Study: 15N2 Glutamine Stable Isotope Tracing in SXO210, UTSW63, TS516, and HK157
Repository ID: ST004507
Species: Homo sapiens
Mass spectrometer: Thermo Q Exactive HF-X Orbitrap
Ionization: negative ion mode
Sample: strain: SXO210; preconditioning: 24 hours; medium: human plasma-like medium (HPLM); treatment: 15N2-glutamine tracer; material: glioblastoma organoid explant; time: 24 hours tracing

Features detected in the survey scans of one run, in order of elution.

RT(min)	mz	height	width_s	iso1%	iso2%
7.94	127.051	4.6e5	10	-	-
7.94	294.053	4.0e5	7	-	-
7.94	184.061	1.4e5	10	-	-
7.94	171.831	1.4e5	6	-	-
7.94	205.017	1.4e5	13	-	-
7.94	215.056	1.2e5	11	-	-
7.94	112.040	1.2e5	17	-	-
7.94	113.061	1.0e5	18	-	-
7.94	123.009	8.2e4	32	-	-
7.95	129.032	6.7e5	9	-	-
7.95	121.005	5.0e5	8	-	-
7.95	378.097	4.1e5	9	-	-
7.95	121.026	3.6e5	8	-	-
7.95	194.906	3.0e5	21	-	-
7.95	136.991	2.9e5	28	-	-
7.95	160.842	2.2e5	18	-	-
7.95	220.988	2.2e5	8	-	-
7.95	165.578	1.4e5	7	-	-
7.95	123.036	1.4e5	9	-	-
7.95	222.978	1.4e5	19	-	-
7.95	197.808	1.1e5	6	-	-
7.95	164.462	1.1e5	14	-	-
7.95	128.048	1.1e5	10	-	-
7.97	321.021	3.1e5	8	-	-
7.97	319.027	2.3e5	6	-	-
7.97	341.109	1.8e5	11	-	-
7.97	227.202	1.6e5	10	-	-
7.97	242.176	1.6e5	15	-	-
7.99	207.011	3.1e5	10	-	-
7.99	317.101	1.9e5	9	-	-
7.99	207.051	1.1e5	18	-	-
7.99	121.021	1.0e5	19	-	-
7.99	112.004	9.2e4	30	-	-
8.01	205.014	9.1e5	10	-	-
8.01	165.007	4.5e5	9	-	-
8.01	156.998	3.8e5	66	-	-
8.01	406.902	1.5e5	7	-	-
8.01	268.901	5.9e4	11	-	-
8.03	76.970	4.2e5	22	-	-
8.03	225.256	2.3e5	10	-	-
8.03	95.980	1.9e5	23	-	-
8.03	169.038	1.8e5	8	-	-
8.03	155.037	1.6e5	21	-	-
8.03	127.001	1.1e5	16	-	-
8.03	99.045	5.9e4	11	-	-
8.05	165.031	4.1e5	11	-	-
8.05	119.037	2.4e5	6	-	-
8.05	116.934	1.7e5	56	-	-
8.05	315.107	1.4e5	9	-	-
8.05	302.881	1.2e5	8	-	-
8.05	141.019	9.4e4	19	-	-
8.05	77.866	5.8e4	26	-	-
8.07	131.046	1.0e6	10	-	-
8.07	338.984	3.6e5	17	-	-
8.07	300.883	2.8e5	8	-	-
8.07	298.886	1.6e5	10	-	-
8.07	194.988	6.8e4	16	-	-
8.07	227.065	6.6e4	7	-	-
8.09	106.041	6.3e5	11	-	-
8.09	416.962	2.4e5	16	-	-
8.09	165.984	1.7e5	19	-	-
8.09	229.059	1.6e5	9	-	-
8.09	119.011	1.4e5	16	-	-
8.09	89.009	1.4e5	25	-	-
8.09	337.898	9.0e4	15	-	-
8.09	364.020	8.7e4	5	-	-
8.09	242.985	8.4e4	11	-	-
8.11	155.005	2.8e5	7	-	-
8.11	113.036	1.2e5	16	-	-
8.11	150.034	1.2e5	10	-	-
8.11	262.955	9.3e4	13	-	-
8.11	155.071	6.0e4	5	-	-
8.13	232.979	5.4e5	17	-	-
8.13	164.463	1.7e5	9	-	-
8.13	305.045	1.5e5	29	-	-
8.13	235.953	1.3e5	9	-	-
8.13	254.961	1.1e5	17	-	-
8.13	160.949	8.9e4	18	-	-
8.14	154.947	9.5e5	21	-	-
8.14	270.102	6.2e5	186	-	-
8.14	77.040	4.3e5	13	-	-
8.14	337.071	4.2e5	11	-	-
8.14	165.002	3.8e5	9	-	-
8.14	165.035	3.7e5	22	-	-
8.14	275.054	3.3e5	15	-	-
8.14	165.032	3.2e5	9	-	-
8.14	116.046	2.2e5	8	-	-
8.14	132.982	2.2e5	30	-	-
8.14	285.989	1.8e5	14	-	-
8.14	110.025	1.4e5	17	-	-
8.14	156.028	1.3e5	13	-	-
8.14	277.051	1.1e5	14	-	-
8.14	103.040	1.1e5	31	-	-
8.14	418.901	1.1e5	16	-	-
8.16	174.992	2.6e5	17	-	-
8.16	174.955	2.5e5	17	-	-
8.16	187.001	2.2e5	15	-	-
8.16	137.996	2.0e5	29	-	-
8.16	340.924	1.4e5	16	-	-
8.16	284.978	9.4e4	13	-	-
